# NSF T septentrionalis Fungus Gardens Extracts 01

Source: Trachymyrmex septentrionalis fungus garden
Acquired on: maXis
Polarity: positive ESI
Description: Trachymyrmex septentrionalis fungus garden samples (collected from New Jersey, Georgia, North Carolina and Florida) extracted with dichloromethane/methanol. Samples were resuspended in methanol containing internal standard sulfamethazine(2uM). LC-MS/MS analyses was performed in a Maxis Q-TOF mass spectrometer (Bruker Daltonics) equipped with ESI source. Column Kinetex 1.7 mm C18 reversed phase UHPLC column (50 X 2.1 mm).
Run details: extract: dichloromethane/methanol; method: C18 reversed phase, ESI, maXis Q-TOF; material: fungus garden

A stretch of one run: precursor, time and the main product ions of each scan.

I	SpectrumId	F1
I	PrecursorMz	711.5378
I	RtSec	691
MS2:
177.1577 (136)
183.0615 (112)
263.2497 (120)
270.1092 (125)
272.2455 (95)
279.2648 (129)
282.2793 (119)
291.1660 (96)
327.1673 (141)
377.2919 (106)
413.2657 (188)
418.3595 (124)
419.2148 (124)
423.0105 (134)
434.2713 (107)
442.2242 (108)
479.2417 (125)
557.2805 (201)
571.2988 (109)
580.4863 (138)
586.4197 (103)
593.3919 (115)
599.5134 (108)
640.4565 (102)
649.4230 (119)
697.4499 (186)
709.5500 (1000)
711.5469 (364)

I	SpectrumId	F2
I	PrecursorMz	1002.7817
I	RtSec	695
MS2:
224.0627 (42)
307.2626 (904)
308.2661 (168)
309.2773 (1000)
310.2856 (220)
351.2888 (46)
353.3039 (84)
778.6128 (40)
1000.7062 (94)
1002.7827 (184)

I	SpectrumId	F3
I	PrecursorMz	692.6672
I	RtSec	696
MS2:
205.1916 (53)
233.1309 (47)
324.3245 (119)
325.3354 (66)
339.3138 (46)
341.3528 (1000)
342.3517 (262)
343.3475 (43)
355.3706 (107)
359.3043 (87)
377.3147 (105)
378.3241 (56)
379.3013 (44)
380.2807 (41)
395.3262 (118)
396.3387 (52)
399.3275 (71)
411.3524 (40)
413.3363 (58)
414.3405 (51)
454.4411 (53)
509.2693 (42)
689.5783 (69)
690.5507 (92)

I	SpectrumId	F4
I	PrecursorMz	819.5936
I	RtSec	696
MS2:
195.0083 (45)
199.0946 (29)
257.2342 (30)
277.0720 (48)
283.2617 (29)
287.0930 (26)
309.2765 (29)
319.9896 (33)
324.1566 (27)
332.1059 (27)
334.1974 (31)
467.3002 (34)
506.3627 (31)
545.3573 (29)
555.0192 (29)
562.3267 (31)
582.3941 (28)
616.5921 (26)
646.4690 (27)
679.4515 (28)
705.4991 (71)
706.5164 (44)
707.4886 (46)
708.4675 (46)
730.5212 (30)
762.5057 (27)
817.5751 (295)
819.5964 (1000)

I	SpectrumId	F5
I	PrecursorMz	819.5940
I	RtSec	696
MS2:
198.9782 (33)
239.1063 (27)
255.2243 (39)
273.0729 (40)
283.2675 (47)
295.0814 (26)
300.2881 (39)
309.2793 (37)
371.2057 (26)
400.2657 (27)
579.3674 (71)
649.4568 (29)
690.4689 (32)
704.3913 (28)
705.4498 (46)
705.4949 (42)
706.4651 (34)
706.5280 (29)
707.4935 (33)
714.4986 (55)
724.5165 (26)
737.5005 (27)
763.5233 (31)
764.5160 (26)
815.5325 (33)
815.6754 (28)
817.5807 (280)
819.5969 (1000)

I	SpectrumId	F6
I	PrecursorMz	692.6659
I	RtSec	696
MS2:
173.0757 (67)
253.1861 (64)
282.2776 (88)
324.3210 (201)
341.3518 (1000)
342.3538 (220)
377.3152 (312)
377.3662 (64)
378.2986 (103)
395.3341 (206)
396.3217 (64)
399.3244 (127)
406.2909 (103)
411.3198 (146)
411.3685 (78)
413.3410 (174)
426.3585 (65)
436.4170 (65)
440.2240 (82)
454.4343 (71)
455.4414 (102)
493.4051 (79)
525.3477 (73)
575.4946 (175)
579.4764 (68)
619.4293 (79)
689.5880 (209)
690.6370 (78)

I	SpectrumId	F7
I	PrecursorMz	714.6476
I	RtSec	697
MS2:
195.0014 (42)
223.1102 (42)
279.1718 (34)
327.3549 (47)
341.3517 (48)
363.3295 (48)
404.3276 (32)
461.2082 (40)
461.3487 (80)
462.3362 (50)
545.2593 (34)
550.4967 (33)
560.4331 (49)
577.3538 (39)
589.4800 (127)
599.4958 (57)
647.0069 (41)
648.5464 (41)
656.6048 (35)
669.4357 (44)
671.4275 (41)
672.4137 (32)
687.1483 (36)
698.5540 (32)
711.6531 (36)
712.5281 (36)
712.6691 (45)
714.6488 (1000)

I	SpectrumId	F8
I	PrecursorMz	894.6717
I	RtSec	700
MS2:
205.1986 (54)
226.0758 (85)
229.0888 (103)
270.2542 (70)
284.2632 (148)
308.2608 (79)
310.2626 (70)
313.2712 (52)
330.1324 (53)
342.1223 (60)
348.1476 (77)
355.0688 (52)
356.0771 (63)
357.1552 (52)
379.2159 (60)
405.2121 (57)
415.1640 (57)
433.0959 (58)
464.3078 (60)
554.3822 (60)
575.4026 (81)
703.4133 (52)
705.5401 (65)
738.5076 (78)
741.4999 (63)
792.5024 (101)
893.1694 (54)
894.6773 (1000)

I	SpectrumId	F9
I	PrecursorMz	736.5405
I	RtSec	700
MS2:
231.1817 (68)
321.1825 (53)
327.0783 (56)
378.3015 (62)
391.3015 (79)
453.2233 (171)
467.2294 (53)
502.1925 (70)
506.4070 (62)
571.5067 (54)
579.3570 (62)
591.5352 (97)
592.5676 (56)
593.3713 (172)
593.5497 (68)
594.3697 (106)
595.3833 (81)
617.5055 (53)
619.5326 (88)
681.5800 (71)
686.7808 (59)
699.4467 (67)
719.5148 (1000)
720.5137 (495)
721.5564 (96)
733.4449 (121)
734.4448 (133)
734.5291 (122)

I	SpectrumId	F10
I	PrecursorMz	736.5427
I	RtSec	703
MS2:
255.2075 (79)
257.1277 (66)
265.1177 (79)
309.2744 (155)
339.2931 (67)
401.2071 (58)
423.1807 (67)
453.2118 (107)
454.2242 (149)
467.2335 (69)
553.9970 (61)
577.5022 (88)
579.3646 (255)
580.3642 (71)
592.5424 (175)
593.3713 (476)
594.3730 (174)
595.4737 (67)
607.2680 (59)
677.4849 (81)
710.5449 (125)
719.5132 (1000)
720.5171 (663)
721.5200 (296)
733.4640 (64)
733.5175 (120)
734.5226 (162)
734.6954 (93)

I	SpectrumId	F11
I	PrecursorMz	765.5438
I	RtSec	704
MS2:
243.0577 (111)
306.1370 (49)
327.0759 (60)
382.2325 (61)
419.2608 (54)
427.2204 (49)
453.2130 (70)
538.3370 (62)
579.3547 (212)
580.3585 (107)
604.4500 (49)
606.4884 (50)
650.4578 (173)
651.4709 (99)
652.4712 (55)
691.5016 (80)
702.3864 (51)
705.5063 (390)
706.5104 (115)
709.5732 (52)
727.4747 (110)
728.4814 (50)
733.5163 (259)
734.5261 (136)
735.5354 (50)
762.5851 (800)
763.5928 (771)
765.5425 (1000)

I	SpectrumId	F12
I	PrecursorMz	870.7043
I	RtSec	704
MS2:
273.2248 (43)
307.2633 (786)
308.2685 (163)
309.2798 (1000)
310.2819 (187)
311.2887 (113)
353.3075 (41)
809.4639 (69)
867.6481 (94)
868.6614 (75)
870.6934 (54)

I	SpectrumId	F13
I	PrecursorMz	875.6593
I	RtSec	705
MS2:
193.1944 (5)
288.0679 (6)
305.1679 (7)
307.2602 (42)
308.2656 (43)
309.2793 (79)
310.2825 (42)
311.2926 (50)
312.3013 (9)
313.3115 (6)
319.1804 (6)
333.2780 (6)
335.2972 (7)
549.4945 (8)
585.2567 (6)
708.4666 (5)
728.4986 (6)
742.5257 (6)
815.5785 (7)
833.7878 (7)
843.5989 (6)
844.6074 (6)
871.6270 (8)
872.6143 (13)
873.6373 (15)
873.7291 (9)
874.1021 (6)
875.6597 (1000)

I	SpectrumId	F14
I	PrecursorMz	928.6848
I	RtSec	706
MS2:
173.1288 (29)
277.2034 (35)
317.1560 (42)
325.1308 (36)
325.1817 (32)
338.0970 (43)
358.0795 (31)
362.1664 (38)
380.1685 (37)
435.2424 (27)
505.3463 (30)
563.5089 (32)
573.7347 (37)
580.5109 (28)
674.4520 (27)
687.0298 (32)
727.4233 (33)
727.4906 (35)
809.4965 (30)
810.4637 (86)
868.6437 (39)
924.0170 (31)
924.6879 (45)
924.7329 (39)
925.7621 (54)
926.5773 (28)
926.6670 (201)
928.6830 (1000)

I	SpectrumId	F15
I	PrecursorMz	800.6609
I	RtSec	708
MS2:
173.1275 (67)
190.0957 (86)
226.0065 (58)
236.0296 (59)
283.2634 (1000)
284.2663 (268)
285.2644 (58)
301.2891 (82)
307.2623 (699)
308.2657 (153)
309.2746 (100)
310.2812 (49)
453.2008 (52)
454.9505 (73)
511.0653 (52)
552.4420 (51)
605.3834 (52)
612.4017 (69)
683.4185 (491)
709.4330 (192)
736.5844 (58)
741.5111 (371)
742.4998 (289)
744.5082 (61)
768.4880 (50)
784.5787 (54)
787.4869 (168)
798.4946 (64)

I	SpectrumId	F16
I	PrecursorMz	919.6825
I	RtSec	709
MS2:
217.1066 (49)
269.2491 (71)
280.1601 (45)
284.0377 (45)
284.1215 (45)
291.0857 (40)
307.2590 (68)
308.2698 (75)
309.2758 (188)
310.2895 (43)
311.1125 (135)
311.2929 (90)
312.1111 (41)
312.1343 (41)
333.2811 (42)
345.1480 (45)
360.1439 (56)
362.1630 (93)
378.1570 (75)
380.1686 (56)
392.2784 (42)
577.5093 (54)
789.9970 (59)
915.6805 (55)
916.6685 (52)
917.6348 (100)
917.7349 (42)
919.6801 (1000)

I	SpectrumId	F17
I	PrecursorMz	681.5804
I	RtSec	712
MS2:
221.0933 (325)
225.0373 (203)
239.0997 (289)
284.2444 (203)
285.0070 (536)
299.0619 (518)
300.0621 (257)
341.0178 (602)
350.2751 (226)
355.0715 (539)
356.0864 (285)
359.0277 (1000)
367.2979 (266)
368.2923 (209)
377.3047 (226)
385.3138 (277)
400.9807 (538)
418.9863 (372)
425.1946 (219)
429.0847 (581)
551.3446 (275)
563.3948 (230)
563.5102 (336)
585.4889 (299)
594.3697 (252)
615.4962 (212)
663.4454 (464)
679.4731 (325)

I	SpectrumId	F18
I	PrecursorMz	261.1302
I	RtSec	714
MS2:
183.1003 (108)
220.1690 (107)
244.1630 (43)
261.1293 (1000)

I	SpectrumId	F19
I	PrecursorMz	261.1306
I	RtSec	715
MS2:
187.1158 (210)
202.0944 (127)
203.1231 (115)
243.0873 (147)
261.1270 (1000)

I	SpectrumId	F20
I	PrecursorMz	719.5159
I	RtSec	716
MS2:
194.9995 (486)
319.2218 (640)
327.0738 (292)
339.2901 (243)
380.2457 (259)
393.4138 (246)
425.3344 (351)
427.2843 (252)
440.3476 (261)
463.2300 (240)
467.2269 (265)
551.3255 (289)
576.5026 (271)
579.3685 (1000)
591.4908 (268)
593.3807 (898)
594.3672 (265)
595.3670 (246)
603.4955 (295)
603.5391 (539)
611.3916 (274)
621.4997 (271)
715.5869 (403)
715.6823 (237)
716.5900 (274)
717.4349 (683)
717.5712 (702)
719.5100 (828)

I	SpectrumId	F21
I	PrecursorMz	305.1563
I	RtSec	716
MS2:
189.0811 (146)
213.2394 (132)
218.8865 (70)
251.9081 (48)
256.8897 (122)
303.1203 (80)
303.3098 (141)
305.1566 (1000)

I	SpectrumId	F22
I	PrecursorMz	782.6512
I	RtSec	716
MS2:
195.0028 (129)
196.0065 (51)
198.9727 (76)
236.0382 (41)
273.1947 (50)
307.2630 (758)
308.2646 (197)
309.2781 (1000)
310.2816 (104)
321.1536 (45)
453.2263 (44)
492.4501 (44)
580.3632 (76)
594.3860 (101)
679.4518 (59)
720.4725 (49)
720.5242 (83)
721.4474 (43)
723.4938 (42)
725.5446 (49)
738.5209 (43)
741.4975 (75)
742.4980 (57)
779.4742 (195)
780.5050 (43)
780.5714 (41)

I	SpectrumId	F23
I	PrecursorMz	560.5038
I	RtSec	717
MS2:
212.2009 (61)
267.1868 (80)
280.2618 (107)
282.2817 (121)
299.2597 (83)
305.2547 (132)
332.2926 (67)
515.3624 (68)
516.3272 (105)
557.5679 (96)
558.5045 (99)
558.5920 (54)
560.4957 (1000)

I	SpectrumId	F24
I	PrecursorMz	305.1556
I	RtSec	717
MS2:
196.8705 (116)
198.1849 (90)
212.2379 (75)
212.8729 (43)
215.8770 (55)
220.1653 (78)
286.1871 (106)
286.2295 (100)
303.2649 (129)
305.1583 (1000)

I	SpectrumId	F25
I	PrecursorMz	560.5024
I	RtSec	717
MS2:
177.1346 (53)
221.1168 (72)
282.2758 (166)
308.2993 (62)
375.1323 (42)
396.3043 (46)
457.2814 (34)
462.1297 (34)
465.3502 (52)
480.5267 (50)
516.3189 (43)
542.5938 (59)
558.3623 (38)
558.5059 (26)
560.5060 (1000)

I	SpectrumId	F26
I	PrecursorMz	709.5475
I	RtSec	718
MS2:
187.1495 (102)
240.2461 (102)
283.2763 (100)
368.3556 (118)
369.3682 (101)
378.3139 (106)
383.2208 (101)
401.2107 (185)
413.2804 (278)
460.5472 (94)
466.2231 (117)
549.4927 (359)
550.4854 (139)
571.4700 (460)
572.4377 (105)
572.4887 (195)
590.5170 (155)
595.3708 (90)
669.4459 (236)
670.4580 (156)
703.4243 (89)
706.1624 (93)
706.4485 (219)
706.4957 (334)
707.1635 (140)
707.3721 (157)
707.5994 (214)
709.5480 (1000)

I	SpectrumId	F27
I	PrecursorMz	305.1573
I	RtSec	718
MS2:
187.1373 (80)
194.1299 (74)
195.0657 (53)
230.1924 (97)
263.8815 (72)
274.1236 (72)
274.1521 (63)
302.1867 (74)
303.2603 (111)
305.1577 (1000)

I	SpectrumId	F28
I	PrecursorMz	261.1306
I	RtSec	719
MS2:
184.0914 (124)
215.1253 (80)
218.1372 (70)
220.1389 (44)
221.1300 (63)
261.1303 (1000)

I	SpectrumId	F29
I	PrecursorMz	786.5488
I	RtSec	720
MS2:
195.0082 (62)
236.0367 (118)
241.1194 (52)
254.0482 (1000)
255.0494 (245)
307.2621 (192)
308.2662 (118)
310.2853 (107)
378.1748 (119)
515.3015 (69)
516.3148 (58)
551.3168 (57)
616.5020 (58)
618.5219 (53)
651.4241 (55)
720.4568 (92)
721.4684 (95)
726.5364 (66)
728.4847 (74)
768.5320 (103)
769.5084 (51)
769.5510 (61)
783.5374 (89)
783.8575 (89)
784.1944 (66)
784.6944 (60)
784.8698 (56)
786.5515 (320)

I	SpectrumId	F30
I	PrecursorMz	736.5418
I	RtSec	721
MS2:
301.2074 (61)
309.2773 (56)
327.0752 (62)
369.3551 (46)
401.2039 (44)
441.2363 (43)
453.2148 (200)
467.2295 (103)
478.2302 (60)
537.3041 (70)
575.5097 (45)
579.3696 (98)
592.5469 (50)
593.3759 (349)
594.3807 (115)
595.3787 (58)
597.4821 (86)
699.4313 (52)
719.5153 (951)
720.5253 (341)
721.5183 (72)
733.5112 (45)
734.4720 (1000)

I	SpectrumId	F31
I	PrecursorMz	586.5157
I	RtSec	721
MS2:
170.0169 (118)
195.1184 (97)
265.9647 (119)
282.2773 (66)
308.2849 (63)
308.3380 (107)
357.1559 (116)
369.3773 (61)
419.4412 (92)
444.3151 (89)
503.4909 (78)
512.5278 (69)
515.2483 (85)
541.1695 (71)
543.4791 (83)
546.4655 (172)
568.5376 (55)
583.3289 (50)
583.4714 (64)
583.5560 (91)
583.8609 (88)
584.5125 (224)
584.5784 (44)
586.5096 (1000)

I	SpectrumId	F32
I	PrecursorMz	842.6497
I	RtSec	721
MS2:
203.1404 (60)
216.1747 (62)
223.1666 (54)
265.1343 (38)
293.1320 (45)
305.2124 (67)
351.1407 (40)
351.2181 (62)
370.2278 (63)
407.3075 (60)
447.2984 (40)
547.0208 (47)
563.4991 (51)
593.3672 (38)
672.4876 (40)
708.4570 (74)
709.4605 (48)
719.5197 (77)
727.4207 (55)
727.4946 (44)
749.5436 (39)
776.5371 (49)
779.4950 (75)
788.5352 (55)
795.6865 (53)
838.6697 (47)
840.6392 (329)
842.6487 (1000)

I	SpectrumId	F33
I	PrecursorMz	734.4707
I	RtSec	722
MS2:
185.9933 (29)
299.1984 (27)
307.2585 (44)
368.3512 (40)
375.1607 (31)
413.2066 (28)
415.2191 (30)
453.2212 (70)
454.2235 (38)
467.2312 (29)
478.2253 (56)
479.2262 (35)
506.2681 (35)
563.5001 (71)
579.3609 (155)
591.5320 (201)
592.5349 (98)
593.3710 (168)
594.3859 (49)
597.4923 (44)
607.3872 (36)
669.5302 (29)
691.4302 (73)
719.5126 (399)
720.5166 (124)
731.5819 (73)
732.7401 (34)
734.4685 (1000)

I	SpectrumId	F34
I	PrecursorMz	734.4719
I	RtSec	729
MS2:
226.9549 (45)
239.2366 (93)
282.2824 (44)
301.2130 (62)
313.2662 (44)
325.2757 (44)
330.8897 (35)
355.2867 (41)
387.1928 (49)
413.2001 (37)
415.2214 (51)
478.2273 (98)
480.2562 (43)
485.1749 (41)
563.4991 (246)
563.6014 (39)
564.5097 (96)
575.5010 (138)
591.5339 (726)
592.5371 (399)
592.7183 (40)
593.5440 (81)
597.4821 (200)
635.3322 (38)
692.4340 (38)
695.4698 (66)
732.4622 (40)
734.4695 (1000)

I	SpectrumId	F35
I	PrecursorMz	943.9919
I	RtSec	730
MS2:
214.8384 (223)
282.1423 (249)
282.2957 (226)
315.0015 (265)
325.2752 (402)
331.3336 (215)
339.2933 (378)
382.9485 (438)
428.2128 (218)
430.2486 (215)
547.4701 (215)
563.5024 (260)
594.1594 (220)
597.1561 (399)
603.2086 (525)
618.1429 (215)
621.2093 (449)
664.6260 (323)
681.6610 (241)
682.6241 (1000)
683.2660 (220)
683.6277 (737)
688.6313 (220)
736.4730 (373)
834.3760 (226)
862.3660 (228)
922.5292 (226)
943.9955 (504)

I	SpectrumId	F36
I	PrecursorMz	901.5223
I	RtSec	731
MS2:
325.2727 (1000)
326.2750 (304)
461.2670 (48)
575.5011 (428)
576.5059 (169)
577.5142 (56)

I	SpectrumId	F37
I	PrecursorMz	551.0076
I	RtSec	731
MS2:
181.0825 (788)
186.0409 (636)
326.7648 (538)
328.7261 (380)
332.2536 (457)
334.0065 (701)
339.1822 (408)
350.9624 (457)
398.4655 (527)
416.9760 (397)
421.4902 (413)
422.3414 (429)
425.9923 (424)
439.8771 (380)
453.9778 (630)
471.9779 (462)
487.4707 (380)
488.4576 (478)
498.4820 (408)
509.9812 (1000)
511.4743 (451)
516.4797 (402)
523.9658 (810)
527.8918 (457)
527.9979 (560)
540.9017 (467)
545.9504 (440)

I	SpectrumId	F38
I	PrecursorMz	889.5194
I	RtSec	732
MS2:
193.1964 (40)
313.2710 (137)
484.8172 (47)
500.9622 (60)
524.4698 (45)
563.4997 (1000)
564.5028 (299)
565.5087 (68)
620.2814 (48)
649.2281 (47)
690.4402 (49)
775.6687 (47)

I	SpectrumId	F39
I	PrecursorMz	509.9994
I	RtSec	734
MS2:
214.9117 (515)
219.2131 (369)
246.9880 (422)
265.9140 (350)
273.8018 (422)
275.9894 (510)
305.3056 (548)
325.0897 (350)
345.0735 (427)
348.7780 (510)
354.2943 (354)
356.9006 (520)
358.9704 (587)
375.7317 (553)
378.8398 (461)
380.7571 (364)
385.0956 (374)
393.0871 (403)
402.2096 (466)
404.8788 (384)
424.4767 (869)
433.9460 (543)
443.1882 (1000)
454.1912 (466)
471.7254 (456)
480.4808 (451)
480.9741 (403)
499.5078 (408)

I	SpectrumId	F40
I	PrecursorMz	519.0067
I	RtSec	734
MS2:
232.8883 (195)
239.9486 (188)
242.8084 (212)
268.9466 (224)
290.8783 (219)
312.9606 (286)
315.1555 (193)
331.2095 (200)
335.0565 (343)
376.0060 (179)
391.7009 (281)
399.2061 (188)
406.0430 (219)
414.4824 (248)
423.4741 (207)
424.4773 (1000)
426.8457 (202)
440.2694 (186)
441.1197 (195)
442.4775 (488)
451.1628 (179)
451.4915 (338)
463.4220 (243)
463.6536 (271)
471.7974 (229)
480.4815 (195)
498.4695 (226)
507.9995 (248)

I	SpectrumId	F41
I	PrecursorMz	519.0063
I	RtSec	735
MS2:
214.8812 (141)
252.8508 (141)
287.0288 (176)
308.0332 (160)
312.9624 (208)
322.3347 (168)
325.2716 (141)
339.3011 (142)
347.7928 (141)
347.8276 (146)
350.8708 (147)
357.9177 (213)
368.7296 (163)
377.9740 (206)
386.4767 (510)
395.4839 (1000)
404.9954 (254)
423.4718 (301)
424.4713 (256)
442.4838 (355)
442.9845 (210)
444.6836 (142)
451.1723 (186)
451.4914 (498)
451.9826 (150)
454.9338 (149)
480.4618 (173)
507.5050 (190)

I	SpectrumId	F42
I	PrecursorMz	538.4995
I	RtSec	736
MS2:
218.9098 (519)
239.9249 (481)
286.8422 (462)
332.8930 (425)
344.8561 (413)
348.0834 (500)
359.1570 (488)
373.8315 (456)
375.9470 (638)
377.4648 (475)
389.2600 (612)
396.2920 (425)
413.2906 (462)
434.9051 (413)
443.6786 (556)
446.3177 (606)
454.9295 (525)
458.6962 (462)
472.2115 (419)
473.7238 (562)
473.8539 (519)
480.4697 (1000)
488.1620 (644)
490.9025 (406)
498.4873 (812)
520.6761 (419)
526.2566 (481)
526.9527 (500)

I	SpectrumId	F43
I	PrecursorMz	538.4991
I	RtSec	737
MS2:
166.9437 (560)
204.8923 (600)
212.9327 (646)
231.8113 (646)
281.0758 (620)
299.0631 (567)
322.8152 (533)
342.8006 (593)
355.2570 (620)
404.7776 (660)
415.2429 (626)
423.7397 (606)
424.4706 (780)
432.7062 (646)
434.8491 (567)
437.2137 (747)
438.9985 (586)
445.8673 (573)
454.8884 (547)
456.2224 (533)
456.8467 (646)
457.1153 (533)
463.0606 (573)
480.7220 (593)
499.1075 (547)
501.7002 (646)
506.1835 (900)
507.5027 (1000)

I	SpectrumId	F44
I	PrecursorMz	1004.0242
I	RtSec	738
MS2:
230.8858 (95)
241.0683 (213)
300.9578 (140)
457.9567 (117)
478.8200 (139)
522.7700 (95)
577.5179 (105)
578.7816 (155)
581.0145 (155)
613.3643 (95)
643.8531 (106)
649.7206 (98)
654.6802 (115)
658.0900 (113)
670.7948 (108)
716.6448 (101)
771.3256 (155)
773.5677 (127)
795.1097 (155)
802.6790 (117)
813.9280 (133)
883.9489 (125)
887.3670 (106)
891.1462 (132)
922.0046 (221)
923.6161 (108)
929.3578 (103)
943.9944 (1000)

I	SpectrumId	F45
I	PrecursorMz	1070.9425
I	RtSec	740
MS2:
204.0405 (213)
230.8912 (196)
256.0489 (196)
277.0273 (138)
470.7666 (159)
480.4763 (188)
483.9742 (298)
518.7787 (171)
531.2347 (236)
648.7781 (192)
663.6789 (153)
793.4661 (145)
834.6443 (140)
907.5760 (140)
922.0125 (457)
944.0359 (151)
946.0839 (213)
976.4689 (157)
995.9210 (200)
1005.9659 (242)
1011.9077 (562)
1012.9178 (277)
1013.9081 (138)
1014.9252 (182)
1029.9124 (698)
1031.9098 (250)
1047.9241 (1000)
1049.9297 (205)

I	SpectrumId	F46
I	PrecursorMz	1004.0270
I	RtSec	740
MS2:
214.9135 (69)
220.8611 (107)
250.9373 (70)
262.9275 (50)
376.8214 (54)
506.7736 (58)
523.4691 (84)
546.3616 (61)
604.7820 (55)
628.3698 (64)
648.8611 (85)
677.9893 (68)
785.9905 (102)
813.7054 (153)
816.7335 (54)
852.5981 (92)
872.6998 (76)
922.0120 (112)
935.8784 (62)
943.8369 (53)
943.9883 (1000)
944.9919 (167)
958.1336 (154)
980.6213 (58)
985.9332 (83)
995.2299 (63)
1001.9701 (61)
1002.0127 (58)

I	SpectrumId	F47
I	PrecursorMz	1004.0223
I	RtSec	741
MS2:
216.0535 (140)
246.9699 (96)
279.9426 (76)
310.9805 (78)
324.2594 (83)
355.8893 (71)
407.8709 (127)
464.0395 (128)
509.8740 (95)
565.0204 (88)
664.4805 (80)
716.8229 (72)
739.2210 (72)
758.1080 (149)
795.5317 (68)
819.5762 (124)
825.6368 (74)
859.1863 (126)
867.6743 (67)
892.1202 (79)
899.9136 (66)
922.0088 (213)
923.0176 (124)
933.9246 (91)
943.9957 (1000)
945.0056 (174)
947.7540 (67)
1001.9659 (72)

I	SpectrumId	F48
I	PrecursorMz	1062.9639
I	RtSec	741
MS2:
230.8962 (211)
246.9081 (172)
314.8734 (113)
320.8007 (200)
363.7620 (121)
370.9887 (136)
403.0283 (147)
450.9374 (117)
765.6720 (132)
814.5698 (202)
842.4531 (193)
857.5256 (138)
881.9845 (166)
917.7850 (115)
922.0228 (200)
944.7351 (172)
977.9404 (330)
995.9553 (374)
996.9691 (151)
1021.9313 (794)
1022.9240 (126)
1039.9409 (1000)
1040.9447 (196)
1041.9686 (166)
1042.5120 (132)
1046.4126 (123)
1046.8502 (119)
1058.9884 (141)

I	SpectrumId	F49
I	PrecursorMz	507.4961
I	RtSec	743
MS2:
202.8975 (294)
252.9326 (276)
270.0116 (318)
297.0580 (346)
311.7585 (374)
329.9991 (336)
331.8142 (315)
339.9756 (364)
340.0984 (304)
352.2279 (395)
377.9744 (668)
395.4820 (1000)
395.9824 (678)
400.8343 (322)
404.4828 (420)
413.9586 (343)
424.4682 (577)
425.4712 (388)
427.7248 (311)
433.4853 (598)
433.9756 (297)
442.4824 (465)
447.7513 (297)
451.4776 (364)
460.7688 (493)
468.8491 (269)
480.4815 (542)
502.8509 (297)

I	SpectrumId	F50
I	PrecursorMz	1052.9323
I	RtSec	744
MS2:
292.9069 (143)
354.8407 (124)
359.1351 (163)
464.2850 (143)
520.8724 (124)
536.4218 (129)
623.2451 (141)
668.8912 (112)
677.9815 (112)
763.2047 (112)
792.5546 (129)
794.0430 (114)
806.7245 (129)
897.3115 (205)
922.0098 (538)
930.5088 (176)
1008.6596 (118)
1011.9092 (1000)
1012.9034 (224)
1013.9031 (384)
1015.8839 (171)
1029.9353 (709)
1030.9138 (423)
1031.9069 (253)
1032.9238 (126)
1047.9274 (400)
1047.9722 (205)
1049.9094 (281)

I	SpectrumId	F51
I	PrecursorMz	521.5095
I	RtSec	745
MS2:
312.9543 (124)
321.9229 (124)
359.0239 (119)
367.9142 (166)
369.9670 (115)
375.7697 (197)
386.4745 (1000)
395.4841 (704)
395.9995 (139)
397.8034 (125)
400.8575 (130)
404.4972 (144)
410.2324 (130)
424.2523 (129)
424.4716 (566)
433.4781 (167)
442.4917 (576)
444.7238 (142)
448.0281 (178)
451.4839 (737)
470.6769 (127)
472.9369 (133)
480.4799 (223)
480.9791 (118)
489.4815 (166)
498.6086 (136)
498.9876 (132)
509.9005 (214)
